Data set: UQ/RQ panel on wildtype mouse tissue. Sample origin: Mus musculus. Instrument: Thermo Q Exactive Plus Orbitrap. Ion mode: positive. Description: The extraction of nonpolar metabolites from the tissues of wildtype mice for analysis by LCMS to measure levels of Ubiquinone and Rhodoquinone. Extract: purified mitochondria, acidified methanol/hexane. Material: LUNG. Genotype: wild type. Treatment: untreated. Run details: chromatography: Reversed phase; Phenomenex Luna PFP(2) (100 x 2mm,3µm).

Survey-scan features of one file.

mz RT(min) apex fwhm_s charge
673.536 7.59 1.8e4 8 -
935.696 7.59 1.7e4 5 -
891.687 7.59 1.7e4 23 -
746.559 7.59 1.6e4 13 -
687.403 7.59 1.5e4 12 -
901.727 7.59 1.5e4 3 -
941.711 7.60 3.2e4 21 -
669.426 7.60 2.6e4 60 -
753.512 7.60 2.0e4 34 -
645.506 7.60 1.9e4 53 -
605.417 7.60 1.8e4 35 -
656.527 7.60 1.6e4 21 -
943.713 7.60 1.6e4 31 -
942.728 7.60 1.4e4 12 -
854.586 7.60 1.4e4 28 -
746.563 7.61 1.7e4 15 -
673.524 7.62 1.8e4 32 -
940.716 7.63 3.2e4 18 -
934.819 7.63 1.4e4 7 -
727.463 7.64 1.7e4 36 -
913.703 7.65 3.9e4 16 -
879.832 7.65 2.5e4 9 -
730.559 7.65 2.1e4 8 -
615.481 7.65 1.4e4 67 -
700.552 7.65 1.4e4 4 -
666.466 7.66 1.9e4 14 -
791.559 7.66 1.7e4 17 -
865.661 7.66 1.4e4 18 -
684.559 7.66 1.4e4 16 -
932.875 7.67 1.5e4 22 -
789.609 7.67 1.3e4 17 -
867.692 7.68 1.7e4 6 -
744.579 7.68 1.7e4 11 -
619.426 7.68 1.4e4 17 -
914.707 7.69 2.1e4 15 -
601.467 7.69 2.0e4 12 -
705.506 7.70 1.4e4 14 -
814.650 7.70 1.3e4 5 -
792.593 7.72 2.0e4 17 -
659.509 7.73 1.5e4 26 -
730.566 7.74 2.1e4 11 -
689.531 7.77 1.6e4 12 -
648.463 7.77 1.4e4 7 -
669.622 7.78 2.4e4 5 -
702.532 7.80 2.2e4 7 -
915.699 7.80 1.7e4 6 -
693.462 7.80 1.5e4 7 -
887.692 7.80 1.5e4 12 -
819.594 7.80 1.4e4 18 -
689.522 7.80 1.4e4 4 -
777.581 7.80 1.4e4 41 -
700.559 7.81 1.5e4 28 -
880.619 7.81 1.5e4 15 -
909.681 7.83 2.0e4 6 -
751.537 7.83 1.7e4 18 -
777.579 7.84 1.5e4 19 -
643.519 7.85 1.6e4 15 -
868.697 7.86 1.6e4 31 -
702.522 7.87 2.1e4 3 -
733.554 7.87 1.5e4 19 -
659.517 7.87 1.5e4 4 -
719.546 7.87 1.4e4 14 -
738.542 7.87 1.4e4 25 -
872.725 7.89 2.2e4 8 -
890.830 7.92 1.6e4 6 -
694.638 7.92 1.3e4 17 -
874.788 7.92 1.3e4 16 -
910.695 7.93 1.6e4 19 -
638.613 7.95 4.5e4 12 -
669.624 7.95 4.2e4 50 -
732.549 7.95 2.3e4 5 -
641.593 7.95 2.0e4 23 1
702.536 7.95 1.9e4 6 -
891.837 7.95 1.7e4 4 -
706.510 7.95 1.5e4 49 -
656.526 7.95 1.4e4 12 -
682.633 7.95 1.3e4 13 -
890.819 7.96 1.8e4 8 -
638.603 7.97 4.7e4 9 1
912.723 7.97 2.5e4 12 -
880.622 7.97 1.8e4 10 -
705.513 7.97 1.3e4 14 -
863.615 7.98 1.5e4 27 -
667.642 7.99 2.2e4 20 -
748.560 7.99 1.9e4 4 -
913.714 8.00 2.3e4 18 -
677.480 8.00 1.4e4 5 -
761.586 8.00 1.4e4 1 -
930.862 8.01 1.4e4 8 -
894.703 8.01 3.5e4 28 -
867.686 8.01 2.9e4 18 -
885.701 8.01 2.5e4 13 -
937.728 8.01 2.2e4 13 -
883.675 8.01 2.1e4 11 -
870.715 8.01 2.1e4 12 -
907.653 8.01 1.9e4 7 -
886.716 8.01 1.7e4 2 -
864.799 8.01 1.5e4 6 -
771.635 8.01 1.3e4 4 -
909.689 8.01 2.8e4 14 -
